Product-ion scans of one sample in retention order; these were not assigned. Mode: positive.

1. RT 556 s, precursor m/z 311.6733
81.067 54
109.098 54
181.936 42
227.938 39
237.998 47
240.013 44
240.092 100
241.971 67
247.946 53
256.002 76
267.264 73
285.960 40
287.968 39
291.168 51
292.175 39
296.122 45
300.172 50
308.159 65

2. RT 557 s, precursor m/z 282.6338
88.038 100
106.047 21
118.921 19
136.931 68
150.137 12
154.941 21
158.084 10
162.947 11
167.141 9
172.952 30
184.074 11
192.957 33
210.968 25
221.751 8
226.018 12
228.977 31
262.131 8
264.912 9

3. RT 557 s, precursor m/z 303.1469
88.037 46
118.917 22
136.931 100
154.939 55
172.949 10
184.070 16
192.954 26
210.966 34
211.206 14
228.979 20
267.272 11
274.120 12
283.133 52
285.235 27
288.009 12
292.140 59
298.002 14
301.142 10

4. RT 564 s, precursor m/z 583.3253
99.994 10
155.010 77
193.153 12
196.101 10
267.265 20
268.961 11
299.129 14
300.138 17
317.057 12
341.308 100
342.305 23
396.353 10
421.266 14
429.321 9
443.236 16
489.688 10
565.325 29
583.323 41

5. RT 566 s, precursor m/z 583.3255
154.981 9
155.009 81
267.270 22
297.111 9
299.134 23
317.059 14
341.304 100
342.309 59
361.050 12
421.269 41
422.272 14
429.325 18
486.944 9
565.277 9
565.319 37
566.271 13
566.312 11
583.327 94

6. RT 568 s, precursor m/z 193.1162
84.956 54
97.102 38
107.047 44
123.114 33
131.001 35
133.099 54
135.044 100
149.008 31
151.030 44
153.973 46
166.986 98
168.962 48
185.030 27
189.119 58

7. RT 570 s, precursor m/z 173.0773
126.966 4
129.949 3
131.927 3
133.928 3
149.958 2
154.966 5
155.975 6
167.968 4
173.077 100

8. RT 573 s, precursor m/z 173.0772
128.143 7
128.980 5
131.927 19
142.955 4
149.948 7
166.841 9
173.077 100

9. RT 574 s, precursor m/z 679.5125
348.242 13
348.742 7
351.250 100
352.253 19
512.374 7
512.875 5

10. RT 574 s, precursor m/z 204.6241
81.071 7
95.085 5
97.104 5
98.975 4
107.083 9
109.103 6
131.002 62
135.114 5
149.011 40
149.132 8
159.012 6
165.123 6
167.023 5
184.112 15
193.116 100
193.246 4
202.122 24

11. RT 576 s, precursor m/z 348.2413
112.027 10
117.959 10
135.116 12
200.050 12
223.049 16
230.136 28
237.223 27
238.223 10
293.174 43
294.178 12
311.135 12
311.188 65
311.263 17
329.206 19
329.286 21
332.921 10
346.271 23
348.240 100

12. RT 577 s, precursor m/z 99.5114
77.994 19
78.981 14
79.011 13
87.003 100
88.000 37
96.008 31
97.009 54
97.027 16
98.005 26

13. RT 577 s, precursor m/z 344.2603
95.083 13
123.117 6
133.073 5
140.106 5
147.112 6
160.012 5
177.099 5
184.071 14
192.913 4
240.271 24
241.981 5
245.131 6
264.266 12
298.256 14
298.986 4
301.133 6
324.240 5
344.263 100

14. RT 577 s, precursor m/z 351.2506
110.973 4
123.118 3
136.120 4
184.074 21
193.110 4
198.228 5
203.144 4
220.057 5
259.203 5
264.269 25
265.270 5
308.214 4
334.294 4
343.276 9
343.791 7
344.271 4
349.173 4
351.250 100

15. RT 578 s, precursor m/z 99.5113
77.986 19
78.001 25
83.075 12
87.002 85
88.003 18
89.001 24
96.008 20
97.008 100

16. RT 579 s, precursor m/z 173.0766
125.963 9
130.054 8
131.930 26
133.928 8
136.004 8
141.951 9
149.939 6
151.937 9
155.976 8
169.986 9
173.076 100

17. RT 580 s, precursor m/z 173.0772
101.068 8
130.062 7
132.888 13
143.975 10
149.937 6
149.960 8
150.947 8
153.952 10
155.108 5
155.962 9
156.080 6
157.958 5
173.077 100

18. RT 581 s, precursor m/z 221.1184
97.062 9
123.040 8
131.001 40
133.041 7
141.931 8
145.107 11
149.013 8
149.084 11
153.064 9
154.988 7
171.110 12
176.028 6
179.006 7
183.111 7
185.032 9
195.099 14
209.141 10
221.120 100

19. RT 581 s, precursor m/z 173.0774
86.090 11
90.945 10
104.016 9
130.008 9
131.928 15
139.112 6
142.949 4
149.938 18
151.938 7
169.988 7
173.078 100

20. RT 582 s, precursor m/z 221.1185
98.976 9
130.998 18
144.068 11
149.009 16
165.019 6
166.081 12
173.129 13
179.949 11
181.051 9
191.100 9
218.925 5
221.118 100

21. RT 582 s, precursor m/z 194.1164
113.943 7
115.954 9
135.044 53
149.011 10
154.029 14
156.990 10
172.978 11
189.924 5
191.892 22
194.115 100

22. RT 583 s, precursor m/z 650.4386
184.072 100
650.440 65

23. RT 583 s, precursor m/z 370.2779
120.004 10
135.114 21
157.884 13
195.116 12
243.017 10
263.242 11
264.272 13
265.054 11
266.150 20
266.286 15
324.272 12
327.148 10
351.105 11
362.247 17
362.759 12
363.760 10
368.425 12
370.275 100

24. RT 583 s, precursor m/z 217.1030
107.084 8
121.984 8
130.959 7
130.998 39
132.956 10
143.885 11
145.013 10
149.010 20
153.929 11
171.084 10
174.948 14
176.972 7
186.025 8
194.991 12
197.121 33
203.138 11
206.121 14
217.102 100

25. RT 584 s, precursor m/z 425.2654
89.060 2
116.984 1
126.031 1
147.114 1
184.073 2
210.020 1
221.120 1
229.052 2
281.041 2
287.065 1
343.792 1
365.198 2
374.270 1
374.773 1
391.260 1
422.731 2
423.262 3
425.265 100

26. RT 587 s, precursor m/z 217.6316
81.070 32
99.973 21
116.105 23
121.089 19
131.000 86
149.009 55
159.993 16
163.150 22
165.119 18
167.025 24
177.160 22
183.111 17
197.116 100
198.106 19
198.135 22
206.123 96
207.129 25
216.096 22

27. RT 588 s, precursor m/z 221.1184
79.055 29
81.070 6
123.113 7
131.003 16
137.921 9
144.059 13
149.010 15
155.012 7
157.933 9
171.025 10
178.965 10
185.104 8
190.990 8
205.125 8
215.129 7
216.114 7
217.073 7
221.120 100

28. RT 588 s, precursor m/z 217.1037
95.087 7
116.961 8
132.964 7
145.976 9
146.973 8
151.935 7
156.096 8
163.110 7
164.980 7
165.108 10
168.974 7
177.165 8
183.035 7
183.111 7
190.081 11
197.115 8
208.129 7
217.103 100

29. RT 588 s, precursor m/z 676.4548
124.997 8
184.072 100
185.072 7
676.451 45

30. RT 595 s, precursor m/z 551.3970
115.951 8
130.999 15
184.073 43
197.121 22
206.124 12
263.235 14
264.287 7
319.194 28
337.207 30
374.174 9
374.258 100
374.759 44
375.251 10
407.342 8
537.000 8
548.409 15
548.908 12
551.394 11

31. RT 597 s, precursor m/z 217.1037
97.993 6
116.984 6
129.103 16
131.000 37
133.100 8
135.921 22
149.010 20
150.138 10
152.973 7
159.011 8
167.023 7
174.899 12
174.957 8
182.108 8
183.120 8
193.150 8
197.121 20
217.104 100

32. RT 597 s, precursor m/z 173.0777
116.971 8
131.932 15
133.927 12
134.973 4
140.984 10
149.939 13
155.972 8
168.951 9
173.078 100

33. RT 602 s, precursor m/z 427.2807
161.136 5
173.920 5
192.068 5
211.098 8
224.999 5
227.083 5
259.995 5
290.681 5
304.776 6
307.194 12
311.147 5
325.201 14
332.911 5
354.315 5
381.227 8
395.180 5
404.261 4
427.279 100

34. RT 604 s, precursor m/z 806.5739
184.072 100
185.077 5
623.511 5
806.566 33

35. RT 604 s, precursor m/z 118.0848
77.933 5
102.943 6
108.957 6
118.087 100

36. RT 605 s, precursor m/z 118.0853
113.023 4
118.084 100

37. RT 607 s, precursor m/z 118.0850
94.002 7
94.938 8
111.976 7
118.085 100

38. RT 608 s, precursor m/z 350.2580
95.086 8
109.102 3
112.026 36
112.061 3
121.036 7
184.073 6
209.077 4
223.049 4
231.139 3
264.268 8
265.273 6
275.152 4
295.198 5
304.719 3
313.209 12
313.264 7
331.214 5
350.256 100

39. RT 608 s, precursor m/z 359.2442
95.084 65
123.119 23
176.022 21
192.128 19
199.001 21
208.994 44
239.125 20
239.235 21
240.131 62
241.027 25
241.129 29
254.277 21
305.343 22
312.273 27
315.155 23
319.212 19
342.249 24
359.245 100

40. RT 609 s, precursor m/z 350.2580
95.084 10
112.030 23
121.030 14
149.008 11
184.069 29
188.997 13
223.044 11
231.142 18
264.268 36
293.189 14
295.194 27
311.146 29
313.194 25
314.211 12
329.168 10
331.216 18
343.800 12
350.258 100

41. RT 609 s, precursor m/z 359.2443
95.082 43
97.100 51
147.880 29
189.048 31
200.995 37
220.960 37
229.109 39
237.030 30
238.094 34
240.136 100
242.759 30
254.283 39
312.263 57
313.279 29
331.226 30
335.221 33
355.223 29
357.210 39

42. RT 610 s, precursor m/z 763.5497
164.011 4
184.072 100
591.534 66
592.535 28
593.538 6
623.496 6
760.485 5
760.584 36
761.588 23

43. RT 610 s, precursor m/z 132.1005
86.094 69
87.100 5
88.004 10
93.998 8
97.010 14
111.020 7
112.017 19
117.959 5
118.023 10
118.904 5
123.963 7
132.101 100

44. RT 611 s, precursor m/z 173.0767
112.938 7
114.937 6
128.112 9
131.927 11
133.930 11
149.940 8
150.011 11
154.971 7
167.972 12
173.078 100

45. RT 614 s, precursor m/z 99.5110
86.999 18
88.004 79
88.024 23
97.008 100
98.004 17

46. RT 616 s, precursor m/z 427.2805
85.029 22
139.116 9
181.083 8
183.105 7
191.037 17
241.027 7
261.143 9
262.025 7
266.019 7
289.110 7
295.159 9
327.925 9
367.199 18
371.308 8
406.206 7
407.311 7
425.326 10
427.277 100

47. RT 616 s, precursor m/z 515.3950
223.048 5
231.143 12
295.194 6
313.203 14
331.213 10
349.240 6
350.257 100
350.758 34
351.258 11
387.243 8
515.401 18

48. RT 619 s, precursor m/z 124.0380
78.033 2
91.022 3
115.967 1
116.973 4
124.038 100

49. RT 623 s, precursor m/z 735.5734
124.997 4
184.072 100
185.077 7
313.272 4
379.279 52
380.285 15
403.280 5
404.287 5
563.495 17
564.509 13
599.499 24
732.564 24
733.547 10

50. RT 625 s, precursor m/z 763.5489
120.965 4
184.072 100
379.277 5
403.275 10
404.284 7
591.532 50
592.534 22
760.581 20
761.587 10

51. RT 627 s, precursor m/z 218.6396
83.085 7
100.991 7
109.099 6
111.083 6
122.051 7
122.106 5
130.999 13
149.011 43
158.079 6
167.020 18
198.125 12
202.228 6
207.131 100
207.919 4
208.134 8
209.127 5
216.141 19
217.105 58

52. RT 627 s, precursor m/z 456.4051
85.026 25
103.058 4
177.007 4
245.024 5
259.049 6
336.186 4
337.191 4
339.215 4
354.194 6
397.331 10
410.212 4
411.212 6
413.221 8
413.267 4
440.321 4
454.186 4
454.264 4
456.407 100

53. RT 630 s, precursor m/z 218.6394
83.087 11
93.063 11
98.970 5
109.099 16
111.111 6
119.089 9
122.103 6
130.999 74
149.010 36
149.134 6
155.935 6
157.140 7
198.100 10
198.129 16
199.061 8
207.134 100
208.128 8
217.103 70

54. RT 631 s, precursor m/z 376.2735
112.028 13
121.098 6
125.121 4
162.094 7
168.039 4
178.115 6
186.194 5
198.133 4
215.127 5
237.015 6
321.210 16
332.259 4
339.218 33
356.289 4
357.199 4
364.364 8
374.299 8
376.273 100

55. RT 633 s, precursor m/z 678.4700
124.999 4
184.075 100
185.078 11
243.153 4
303.227 6
379.291 5
380.265 7
514.389 4
536.432 4
546.295 4
675.490 8
678.476 57

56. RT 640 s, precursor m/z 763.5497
164.007 9
184.072 100
185.074 6
313.271 4
591.534 58
592.540 27
593.543 5
621.490 9
625.519 6
719.463 5
760.587 28
761.588 11

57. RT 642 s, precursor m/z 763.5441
120.965 4
164.006 10
184.072 100
185.076 6
353.301 8
591.535 82
592.538 29
621.484 10
622.495 6
623.503 4
625.513 11
626.524 5
719.464 5
760.585 34
761.584 22

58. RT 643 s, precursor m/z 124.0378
80.049 6
99.951 4
100.989 3
115.963 8
116.969 6
124.039 100

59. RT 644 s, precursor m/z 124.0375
80.051 4
90.946 4
113.962 5
124.038 100

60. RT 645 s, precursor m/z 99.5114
74.937 21
77.996 21
78.997 34
80.001 29
88.006 20
88.028 30
97.007 100
98.002 52

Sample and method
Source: Mus musculus
Instrument: Bruker impact HD (Q-TOF)
Preparation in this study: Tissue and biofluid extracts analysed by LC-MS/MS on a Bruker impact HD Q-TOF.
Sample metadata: time: embryonic day 17.5
Data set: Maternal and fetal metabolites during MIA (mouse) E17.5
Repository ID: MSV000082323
